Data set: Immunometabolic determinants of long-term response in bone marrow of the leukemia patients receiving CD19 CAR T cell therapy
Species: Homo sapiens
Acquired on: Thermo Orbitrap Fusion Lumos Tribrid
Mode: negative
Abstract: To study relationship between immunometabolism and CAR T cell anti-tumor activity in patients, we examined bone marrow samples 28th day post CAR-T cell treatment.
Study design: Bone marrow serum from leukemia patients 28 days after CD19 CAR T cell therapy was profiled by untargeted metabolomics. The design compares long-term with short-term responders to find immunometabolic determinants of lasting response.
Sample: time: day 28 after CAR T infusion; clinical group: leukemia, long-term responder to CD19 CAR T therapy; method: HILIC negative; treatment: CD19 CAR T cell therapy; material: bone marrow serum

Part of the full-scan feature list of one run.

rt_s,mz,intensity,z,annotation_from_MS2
119,267.1237,1.5e7,1,C14H19O5-
119,223.1340,2.1e6,1,
122,129.0556,8.0e7,1,C6H9O3-
122,130.0589,5.4e6,-,
122,281.1007,2.3e6,1,
122,222.9918,1.4e6,1,C6H7O7S-
127,112.9856,1.1e7,-,
130,360.1366,7.6e6,1,
130,420.1580,7.3e6,1,
132,78.9188,2.2e6,-,
135,115.0403,1.3e7,-,
135,112.9856,1.3e7,-,
135,80.9170,9.4e6,-,
136,287.9942,2.2e7,1,
136,316.1467,3.7e6,-,
136,275.1075,2.1e6,1,
137,229.1445,2.6e6,1,C12H21O4-
137,159.9392,1.4e6,1,
138,116.9285,1.4e7,-,
138,158.9391,1.2e7,1,
138,236.1054,1.8e6,1,
138,293.1759,6.4e6,-,C17H25O4-
138,246.0749,1.9e6,2,
138,148.0404,1.7e6,-,C8H6NO2-
138,117.9286,1.7e6,1,
138,221.1547,1.5e6,1,C14H21O2-
139,80.9168,2.5e7,-,
139,325.1844,4.7e6,1,
139,554.3468,1.7e6,1,
139,242.1762,1.5e6,-,
139,89.0244,3.9e6,-,C3H5O3-
140,115.0400,2.2e7,1,
140,224.0619,2.2e7,2,
140,311.1687,5.9e6,1,C17H27O3S-
140,339.2000,2.4e6,-,
140,297.1530,2.2e6,-,C16H25O3S-
140,225.0598,1.9e6,2,
140,172.9579,1.6e6,-,
145,185.0011,1.6e6,-,C8H6ClO3-
146,78.9188,5.3e7,-,
147,80.9167,5.9e7,-,
147,78.9209,1.8e6,-,
148,134.8946,1.7e6,-,
149,239.0925,8.7e6,1,C12H15O5-
151,178.8442,7.9e6,-,
151,180.8421,7.8e6,-,
153,165.0418,8.9e6,1,3-Methylxanthine; C6H6N4O2 [M-H]-
161,116.9287,7.8e6,-,
161,89.0246,3.2e6,-,C3H5O3-
162,116.9285,8.4e6,1,
163,112.9858,1.1e7,-,
163,80.9168,9.6e6,-,
164,89.0246,2.9e6,-,C3H5O3-
166,116.9287,7.0e6,-,
167,112.9858,1.1e7,-,
167,89.0244,3.6e6,-,C3H5O3-
170,113.0244,2.2e6,-,
171,112.9858,1.0e7,-,
172,131.0350,2.2e6,-,C5H7O4-
173,116.9285,6.3e6,-,
173,89.0244,3.6e6,-,C3H5O3-
174,185.0011,2.8e6,1,C8H6ClO3-
174,126.9956,1.5e6,1,C6H4ClO-
179,197.0680,3.9e6,1,C7H9N4O3-
183,89.0244,3.5e6,-,C3H5O3-
184,131.0713,3.2e6,1,C6H11O3-
190,89.0244,3.5e6,-,C3H5O3-
198,117.0557,2.9e6,-,
200,116.9287,6.6e6,-,
205,257.0779,1.6e6,-,C10H13N2O6-
206,112.9858,1.0e7,-,
207,116.9285,8.1e6,1,
211,226.9964,2.5e6,1,C6H8ClO7-
213,254.0154,1.6e6,1,
216,116.9287,9.0e6,-,
217,116.9285,9.1e6,1,
218,246.0750,1.8e6,-,
219,151.0401,1.8e6,1,
227,89.0244,3.5e6,-,C3H5O3-
228,149.0455,1.5e6,1,
231,122.0839,2.3e6,-,
233,112.0517,2.6e6,-,
236,112.9858,1.1e7,-,
236,103.0037,1.7e6,1,
239,117.0556,1.7e7,-,
240,112.9858,1.2e7,-,
244,347.0733,3.1e6,1,C12H15N2O10-
244,361.1254,1.5e6,1,
245,112.9856,1.2e7,-,
250,87.0087,6.7e6,-,C3H3O3-
250,303.0835,1.9e6,1,
250,181.0718,1.5e7,1,C6H13O6-
250,121.0506,1.1e7,1,C4H9O4-
250,251.0944,2.5e6,1,
251,243.0622,4.1e7,1,C9H11N2O6-
251,116.9285,1.0e7,-,
251,279.0387,4.4e6,1,
251,245.0778,3.5e6,-,
251,325.1844,3.4e6,1,C18H29O3S-
251,306.0580,2.9e6,1,
